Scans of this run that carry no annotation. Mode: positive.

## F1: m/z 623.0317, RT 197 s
125.9940:26 393.9677:39 413.9750:30 415.9723:54 455.9860:54 475.9995:22 477.9867:42 540.0080:100 559.0292:29 623.0325:93

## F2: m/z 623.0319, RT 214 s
207.9814:19 291.9369:20 331.9525:19 415.9688:24 457.9829:20 477.9909:19 540.0042:100 541.0094:33 558.0200:31 623.0355:75

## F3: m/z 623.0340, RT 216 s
351.9599:26 393.9676:27 413.9789:21 415.9711:27 475.9952:57 477.9940:33 478.9807:23 540.0034:100 558.0157:27 623.0295:71

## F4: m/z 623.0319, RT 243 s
289.9502:21 393.9719:23 413.9693:25 455.9917:29 475.9900:22 477.9905:35 540.0032:88 541.0117:23 558.0160:25 623.0344:100

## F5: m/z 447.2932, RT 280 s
86.0980:13 110.0730:14 111.0742:15 141.1428:13 149.0291:12 171.0109:14 179.0977:12 188.9637:19 332.2137:14 447.2937:100

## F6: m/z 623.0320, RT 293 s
138.0683:17 331.9566:18 415.9742:18 475.9918:22 477.9893:31 540.0062:75 540.0710:17 541.0135:19 558.0173:54 623.0322:100

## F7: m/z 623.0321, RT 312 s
101.0759:16 291.9339:18 351.9646:20 361.1958:16 393.9770:21 413.9711:16 455.9896:20 540.0059:100 558.0274:40 623.0312:52

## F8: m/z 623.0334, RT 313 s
124.0041:31 166.0613:39 200.1895:39 393.9722:79 412.7240:32 476.0004:42 477.9863:58 540.0041:99 558.0071:52 623.0320:100

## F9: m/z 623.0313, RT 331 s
164.9283:16 287.9574:15 311.9888:16 475.9937:24 477.9911:29 478.9579:15 540.0042:88 558.0795:17 582.4968:17 623.0317:100

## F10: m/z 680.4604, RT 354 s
129.1001:70 131.0065:73 151.0107:97 184.0734:100 198.8669:78 246.9183:74 267.1090:79 432.7737:77 452.9860:70 466.9391:85

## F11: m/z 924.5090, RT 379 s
131.0042:10 631.2808:8 644.0203:8 651.6804:8 793.0410:7 843.0037:7 872.9890:8 889.2151:8 922.0079:100 922.7677:9

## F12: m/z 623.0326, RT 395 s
329.9528:14 393.9681:25 433.9933:23 455.9914:24 475.9834:16 477.9963:26 540.0070:74 541.0070:14 558.0140:18 623.0327:100

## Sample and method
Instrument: maXis
Sample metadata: run type: blank
Project: CF Strains ASM Media
Tags: Cystic Fibrosis, isolates, pathogen
Repository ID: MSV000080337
